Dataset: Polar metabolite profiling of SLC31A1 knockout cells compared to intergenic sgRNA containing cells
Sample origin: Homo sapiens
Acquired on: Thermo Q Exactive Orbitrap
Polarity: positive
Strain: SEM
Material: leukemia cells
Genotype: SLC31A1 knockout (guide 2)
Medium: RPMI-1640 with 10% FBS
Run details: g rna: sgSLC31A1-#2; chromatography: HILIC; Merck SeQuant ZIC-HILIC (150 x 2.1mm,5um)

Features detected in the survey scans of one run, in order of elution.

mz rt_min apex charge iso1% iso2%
146.027 7.05 1.1e5 - - -
212.012 7.07 1.6e5 - - -
244.118 7.07 1.3e5 - - -
134.081 7.07 1.1e5 - - -
277.179 7.07 9.5e4 - - -
212.109 7.09 1.7e5 - - -
361.076 7.09 1.5e5 - - -
310.049 7.09 1.5e5 - - -
280.038 7.09 1.3e5 - - -
160.024 7.09 1.1e5 - - -
171.090 7.09 1.1e5 - - -
371.053 7.09 9.5e4 - - -
332.133 7.11 1.2e5 - - -
270.060 7.11 1.0e5 - - -
182.048 7.13 3.5e5 - - -
218.066 7.13 2.6e5 - - -
226.107 7.13 1.6e5 - - -
124.095 7.13 1.5e5 - - -
294.081 7.13 1.1e5 - - -
183.040 7.13 1.1e5 - - -
187.108 7.15 6.1e5 - - -
356.217 7.15 3.6e5 - - -
76.088 7.15 3.3e5 - - -
201.039 7.15 2.0e5 - - -
368.158 7.15 1.8e5 - - -
362.144 7.15 1.4e5 - - -
195.061 7.15 1.3e5 - - -
144.987 7.15 1.3e5 - - -
191.055 7.15 1.1e5 - - -
238.071 7.15 1.1e5 - - -
391.127 7.15 1.0e5 - - -
506.310 7.15 1.0e5 - - -
245.065 7.16 5.6e5 1 12 -
362.231 7.16 3.9e5 - - -
118.083 7.16 2.0e5 - - -
118.082 7.16 1.5e5 - - -
126.104 7.16 1.4e5 - - -
118.120 7.16 1.0e5 - - -
212.087 7.18 4.3e5 - - -
212.084 7.18 4.1e5 - - -
165.127 7.18 3.2e5 - - -
287.013 7.18 1.6e5 - - -
100.094 7.18 1.4e5 - - -
96.081 7.18 1.1e5 - - -
126.066 7.18 1.0e5 - - -
186.160 7.18 9.7e4 - - -
206.066 7.20 3.0e5 - - -
277.136 7.20 2.4e5 - - -
159.113 7.20 2.0e5 - - -
124.095 7.20 1.9e5 - - -
276.071 7.20 1.9e5 - - -
212.081 7.20 1.7e5 - - -
277.102 7.20 1.2e5 - - -
212.016 7.20 1.1e5 - - -
217.082 7.22 8.1e5 1 12 -
187.071 7.22 4.6e5 - - -
299.118 7.22 4.4e5 - - -
199.071 7.22 2.9e5 - - -
214.143 7.22 2.6e5 - - -
136.039 7.22 2.3e5 - - -
181.061 7.22 1.9e5 - - -
207.062 7.22 1.5e5 - - -
229.118 7.22 1.1e5 - - -
288.203 7.22 1.0e5 - - -
278.123 7.24 1.1e6 1 13 -
260.113 7.24 5.2e5 - - -
221.113 7.24 2.6e5 - - -
207.124 7.24 2.2e5 - - -
103.039 7.24 1.9e5 - - -
175.071 7.24 1.2e5 - - -
156.102 7.28 7.3e5 - - -
155.045 7.28 4.8e5 - - -
215.102 7.28 4.2e5 - - -
127.050 7.28 3.8e5 - - -
137.035 7.28 2.7e5 - - -
109.040 7.28 1.0e5 - - -
168.029 7.30 2.0e5 - - -
128.034 7.30 1.9e5 - - -
230.140 7.30 1.8e5 - - -
158.100 7.30 1.3e5 - - -
233.113 7.30 1.1e5 - - -
98.984 7.30 1.1e5 - - -
219.019 7.32 1.6e5 - - -
331.002 7.32 1.2e5 - - -
163.133 7.32 1.0e5 - - -
170.045 7.34 6.5e5 - - -
155.010 7.34 4.2e5 - - -
420.331 7.34 1.2e5 - - -
395.994 7.34 1.2e5 - - -
101.071 7.34 1.0e5 - - -
371.315 7.34 9.9e4 - - -
327.158 7.36 6.5e5 1 14 -
116.083 7.36 5.0e5 - - -
231.134 7.36 3.6e5 - - -
163.111 7.36 3.3e5 - - -
122.048 7.36 3.2e5 - - -
122.078 7.36 2.5e5 - - -
506.347 7.36 1.6e5 - - -
121.087 7.38 5.9e5 - - -
440.942 7.38 4.4e5 1 29 -
